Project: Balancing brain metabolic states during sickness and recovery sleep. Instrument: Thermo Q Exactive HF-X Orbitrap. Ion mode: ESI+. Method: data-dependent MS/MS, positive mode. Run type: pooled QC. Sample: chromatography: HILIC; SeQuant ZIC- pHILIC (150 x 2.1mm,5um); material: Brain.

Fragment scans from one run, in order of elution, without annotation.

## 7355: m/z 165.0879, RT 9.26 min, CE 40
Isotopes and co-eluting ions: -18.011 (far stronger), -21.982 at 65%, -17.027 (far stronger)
High: 118.0790,165.0882
Mid: 89.0678,102.0710,83.0603
Low: 100.0555,148.0867,124.0868,88.0600

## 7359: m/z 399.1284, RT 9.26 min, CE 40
High: 184.0731,86.0963
Mid: 124.9998
Low: 98.9838

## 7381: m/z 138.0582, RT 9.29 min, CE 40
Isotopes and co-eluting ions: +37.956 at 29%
High: 76.0302,91.0493
Mid: 120.0474,138.0558
Low: 73.0385,128.9206,96.0438

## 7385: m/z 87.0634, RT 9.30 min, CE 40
High: 70.0368

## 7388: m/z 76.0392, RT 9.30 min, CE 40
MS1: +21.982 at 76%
High: 76.0391
Mid: 52.6436

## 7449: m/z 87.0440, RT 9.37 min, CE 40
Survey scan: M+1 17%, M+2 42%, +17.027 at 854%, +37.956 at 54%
High: 87.0440
Mid: 70.0368
Low: 60.3945,66.0274

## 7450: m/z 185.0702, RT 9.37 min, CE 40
High: 87.0996,124.9997,126.0032
Mid: 98.9841,61.0842,60.0809,72.0764
Low: 105.1104,86.0964

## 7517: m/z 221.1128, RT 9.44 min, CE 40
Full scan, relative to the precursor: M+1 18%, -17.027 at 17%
High: 206.1613,161.0953,124.0225

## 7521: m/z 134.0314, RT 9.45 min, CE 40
High: 74.0235,88.0392
Mid: 116.0341,70.0286

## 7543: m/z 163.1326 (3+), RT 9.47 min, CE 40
High: 105.0333
Mid: 89.0594,57.0700,145.0643,99.0630,135.0438,107.0853
Low: 101.0960,55.0543,133.0284,117.0695,107.0703,121.1010,139.1456,53.0390,79.0541,265.3961,265.8014

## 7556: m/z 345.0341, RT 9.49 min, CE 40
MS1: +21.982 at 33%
High: 98.9840,173.0209
Mid: 70.0650,311.0185,310.0355,239.0347
Low: 238.0494,230.8023,155.0813,173.0922,116.9950

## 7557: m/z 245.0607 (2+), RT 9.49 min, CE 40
High: 112.0503,184.0731,142.0319,264.0393
Mid: 125.1072,86.0962,170.0271,245.0589
Low: 125.0003,199.0529,97.0281,80.0494,70.0650,95.0243,114.0374,107.4999,171.1141,81.8381

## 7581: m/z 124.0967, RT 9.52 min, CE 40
High: 83.0602,107.0603

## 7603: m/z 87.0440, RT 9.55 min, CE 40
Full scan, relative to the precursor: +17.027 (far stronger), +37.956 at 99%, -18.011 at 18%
High: 87.0440
Mid: 70.0368,70.0652
Low: 78.0372,55.9656

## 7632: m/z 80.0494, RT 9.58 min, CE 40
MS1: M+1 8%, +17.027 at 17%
High: 80.0493
Low: 53.0388

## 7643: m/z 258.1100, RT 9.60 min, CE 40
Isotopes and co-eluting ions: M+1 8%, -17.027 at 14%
High: 104.1068,258.1095,124.9994,84.0443
Mid: 86.0963,184.0737,241.0817,130.0498,195.0763,60.0809
Low: 201.9615,83.0606,98.9842,129.0657,149.0713,240.1001,207.0580

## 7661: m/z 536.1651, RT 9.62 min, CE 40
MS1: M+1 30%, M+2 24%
High: 299.0611,167.0552,73.0469,149.0446,344.9760,91.0574
Mid: 415.0372,283.0307,266.9996,225.0431,503.1078,281.0509,231.0293,359.0295,212.0943
Low: 239.0971,207.0352,221.0840

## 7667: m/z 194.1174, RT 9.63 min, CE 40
High: 72.0807,123.0109,176.9711
Mid: 158.9604,71.0729,194.1139,135.0440,147.0801
Low: 98.9839,59.0492,70.0650,84.0810

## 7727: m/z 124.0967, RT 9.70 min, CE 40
High: 83.0603,107.0601
Mid: 60.0741

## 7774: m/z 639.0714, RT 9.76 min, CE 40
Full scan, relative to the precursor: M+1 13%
High: 136.0617,428.0364,212.0946
Mid: 348.0710
Low: 304.2827,97.0283,168.0691

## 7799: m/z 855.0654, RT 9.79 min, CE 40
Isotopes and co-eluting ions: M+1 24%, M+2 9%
High: 136.0617,428.0359
Mid: 348.0693
Low: 97.0283

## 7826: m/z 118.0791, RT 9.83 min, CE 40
High: 59.0731,58.0652,89.0677,100.0555
Mid: 88.0601

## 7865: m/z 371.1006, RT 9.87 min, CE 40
High: 159.0276,120.9658,234.9973,355.0695,91.0572,119.0103,285.0085,73.0468,268.9773
Mid: 266.9998,303.0220,338.7870,206.8638,163.1896

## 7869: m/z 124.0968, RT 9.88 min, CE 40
High: 83.0602,107.0601

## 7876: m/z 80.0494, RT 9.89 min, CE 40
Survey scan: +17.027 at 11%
High: 80.0493
Low: 53.0388

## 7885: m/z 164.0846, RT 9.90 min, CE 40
High: 117.0757,120.9660,117.0828,118.0789,164.0856
Mid: 136.0623,101.0679,88.0645,99.0521,100.0243
Low: 89.0678,106.0369,102.0715,88.0706,82.0136,122.0434,105.0337,118.0346

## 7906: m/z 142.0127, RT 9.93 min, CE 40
High: 62.3129,83.1449

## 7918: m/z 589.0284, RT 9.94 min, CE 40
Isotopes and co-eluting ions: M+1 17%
High: 448.0100,361.9252
Mid: 404.9669,306.9909,281.9608,263.9490,142.0263
Low: 318.8846,231.1129,361.9762

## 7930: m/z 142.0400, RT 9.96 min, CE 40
High: 52.3098,62.2897,64.6061,57.7148,51.6538,94.7207,78.7921,72.1363

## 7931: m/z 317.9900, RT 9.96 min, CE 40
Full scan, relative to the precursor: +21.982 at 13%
High: 142.0263
Low: 97.8293,82.0044,78.8414,249.2693

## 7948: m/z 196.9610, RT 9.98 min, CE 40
High: 98.9841

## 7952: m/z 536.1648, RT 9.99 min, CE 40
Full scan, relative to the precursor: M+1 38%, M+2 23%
High: 299.0612,167.0552,73.0467,91.0571
Mid: 149.0447,344.9759,283.0300,229.1112,415.0360,281.0504,225.0422,503.1082,267.0002,359.0238,229.0862,239.0949,304.3062
Low: 142.0263

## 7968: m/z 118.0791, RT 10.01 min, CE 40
High: 59.0731,58.0652,89.0676
Mid: 100.0556,88.0602

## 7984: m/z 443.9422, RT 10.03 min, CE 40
High: 247.9889
Mid: 186.0337,345.9675,234.0453,150.0134,168.0233
Low: 366.7496,328.1734,358.8621,357.6547

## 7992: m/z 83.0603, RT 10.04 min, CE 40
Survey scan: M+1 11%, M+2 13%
High: 83.0602,55.0544

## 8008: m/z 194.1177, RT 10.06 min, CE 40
High: 72.0807,176.9714,123.0109,158.9606
Mid: 71.0729,194.1176,98.9841,135.0439,147.0802
Low: 70.0650,59.0493,84.0806,56.0497

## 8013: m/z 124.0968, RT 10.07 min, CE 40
High: 83.0603,107.0604
Mid: 60.0749,89.0597

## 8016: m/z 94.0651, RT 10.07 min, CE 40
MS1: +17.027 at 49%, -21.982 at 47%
High: 94.0651
Low: 53.0389

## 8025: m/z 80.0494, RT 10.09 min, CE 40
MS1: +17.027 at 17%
High: 80.0494
Low: 53.0387

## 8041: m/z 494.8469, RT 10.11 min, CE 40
High: 298.8933,414.8807,280.8832,98.9844,316.9041
Mid: 327.3740,218.9273,62.8886,298.8558,72.0608,258.8864

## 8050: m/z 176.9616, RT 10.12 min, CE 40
High: 158.9606,149.0232,98.9840
Low: 121.0283,97.0049

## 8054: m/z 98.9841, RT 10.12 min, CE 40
High: 98.9840
Low: 80.9736

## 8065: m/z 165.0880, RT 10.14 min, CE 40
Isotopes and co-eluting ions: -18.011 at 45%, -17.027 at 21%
High: 118.0790,165.0879
Mid: 102.0710,89.0677,100.0556

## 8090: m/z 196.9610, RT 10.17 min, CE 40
High: 98.9841
Low: 57.0700

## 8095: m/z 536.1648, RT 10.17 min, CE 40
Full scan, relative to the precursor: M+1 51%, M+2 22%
High: 299.0616,167.0555,73.0467,227.1930,149.0446,344.9764
Mid: 91.0573,283.0302,415.0353,281.0502,359.0268,266.9991,225.0432,503.1065,239.0962,304.3048
Low: 355.4065,180.9119

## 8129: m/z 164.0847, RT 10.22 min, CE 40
High: 117.0757,117.0827,118.0790,164.0851,120.9663
Mid: 100.0245,101.0679,106.0370,99.0524,88.0648,82.0136
Low: 60.0867,112.0726

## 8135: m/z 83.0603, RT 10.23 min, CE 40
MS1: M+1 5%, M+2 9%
High: 83.0602,55.0544
Low: 55.9423

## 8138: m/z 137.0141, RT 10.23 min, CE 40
High: 74.0235,75.0315,95.0855,81.0697,119.0356,110.0349,91.0084,109.1013,91.0547,120.0383

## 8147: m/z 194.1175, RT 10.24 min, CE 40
High: 72.0807,176.9716,123.0109,158.9606
Mid: 71.0729,98.9840,194.1174,147.0805,135.0439
Low: 59.0491,56.0496,84.0808,70.0651

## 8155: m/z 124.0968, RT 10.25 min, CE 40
High: 83.0602
Mid: 107.0602,60.0761

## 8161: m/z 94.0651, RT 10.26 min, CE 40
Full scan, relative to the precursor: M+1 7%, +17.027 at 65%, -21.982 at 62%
High: 94.0650
Low: 77.0386,74.7252,52.0352

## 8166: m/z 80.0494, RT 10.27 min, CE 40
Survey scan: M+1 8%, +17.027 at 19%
High: 80.0493
Low: 53.0389

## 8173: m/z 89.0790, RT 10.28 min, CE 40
High: 89.0788,72.0444
Mid: 71.0685,72.0807
Low: 60.0444

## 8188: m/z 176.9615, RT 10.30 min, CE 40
High: 158.9607,149.0233,98.9841
Mid: 176.9595
Low: 121.0284,97.0049

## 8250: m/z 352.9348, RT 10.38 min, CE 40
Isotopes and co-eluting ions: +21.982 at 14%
High: 176.9711,158.9604
Mid: 98.9840
Low: 212.0953,272.8869,203.0392,302.9385

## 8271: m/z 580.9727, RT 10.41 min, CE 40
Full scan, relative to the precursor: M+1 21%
High: 97.0283
Mid: 405.0092
Low: 69.0335,230.7436,307.0317,227.0659,230.7655,275.7837,174.1768,132.1648

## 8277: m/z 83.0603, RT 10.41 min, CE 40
High: 83.0602,55.0544
Low: 58.0074

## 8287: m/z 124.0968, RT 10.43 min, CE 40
High: 83.0603
Mid: 107.0600,77.0912

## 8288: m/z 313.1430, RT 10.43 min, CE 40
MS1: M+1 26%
High: 91.0541,149.0232
Mid: 193.1334
Low: 295.0188,165.1386,105.0445

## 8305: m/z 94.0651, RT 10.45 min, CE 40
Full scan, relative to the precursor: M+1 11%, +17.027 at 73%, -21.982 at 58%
High: 94.0650

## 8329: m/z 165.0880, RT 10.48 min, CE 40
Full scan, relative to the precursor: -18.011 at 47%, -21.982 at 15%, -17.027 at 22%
High: 118.0790,165.0879
Mid: 102.0711,89.0676
Low: 100.0555

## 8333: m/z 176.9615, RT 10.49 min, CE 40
High: 158.9606,149.0233,98.9841
Low: 121.0282,97.0048

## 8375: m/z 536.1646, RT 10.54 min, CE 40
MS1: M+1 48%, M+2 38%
High: 299.0614,167.0554,73.0467,149.0453,344.9755,91.0573
Mid: 503.1058,415.0378,281.0522,225.0419,283.0289,230.9357,266.9997,408.0215,54.8941,239.0957,326.9664,223.0649

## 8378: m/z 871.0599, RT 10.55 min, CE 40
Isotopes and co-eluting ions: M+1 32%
High: 152.0566,136.0617
Mid: 364.0647,508.0015
Low: 135.0302,97.0283

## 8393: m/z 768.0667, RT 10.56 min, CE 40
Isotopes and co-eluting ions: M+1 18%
High: 152.0565
Mid: 364.0641
Low: 97.0283,135.0298,153.0398,136.0607

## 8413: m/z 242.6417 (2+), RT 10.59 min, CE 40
High: 128.0704,242.6419,145.0970,98.9841,82.0650,88.0392,84.0805,185.1278
Mid: 306.2175,240.1700,58.0652,351.2386,153.6125,134.0439,230.0883,369.2479,116.0342,74.0236

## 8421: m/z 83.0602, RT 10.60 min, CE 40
High: 83.0602,55.0544

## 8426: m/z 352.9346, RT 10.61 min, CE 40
High: 176.9711,158.9606
Mid: 98.9840
Low: 334.1434,344.4194

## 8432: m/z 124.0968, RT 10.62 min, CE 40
High: 83.0603
Mid: 107.0602,60.0755

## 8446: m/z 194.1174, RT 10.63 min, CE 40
High: 176.9713,72.0807,158.9606,123.0109
Mid: 98.9841,71.0728,194.1174,135.0444,147.0810
Low: 70.0650,59.0492,84.0806

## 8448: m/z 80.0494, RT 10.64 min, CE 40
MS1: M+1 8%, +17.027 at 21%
High: 80.0493
Low: 80.0246

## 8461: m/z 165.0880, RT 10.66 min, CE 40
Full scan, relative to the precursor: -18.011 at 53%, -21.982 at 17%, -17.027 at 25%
High: 118.0790,165.0880
Mid: 89.0678,102.0712
Low: 100.0556

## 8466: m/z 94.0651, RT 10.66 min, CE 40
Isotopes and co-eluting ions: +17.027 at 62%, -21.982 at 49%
High: 94.0651
Low: 52.8929

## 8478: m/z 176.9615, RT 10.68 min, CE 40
High: 158.9606,98.9840,149.0232
Low: 121.0285,97.0050
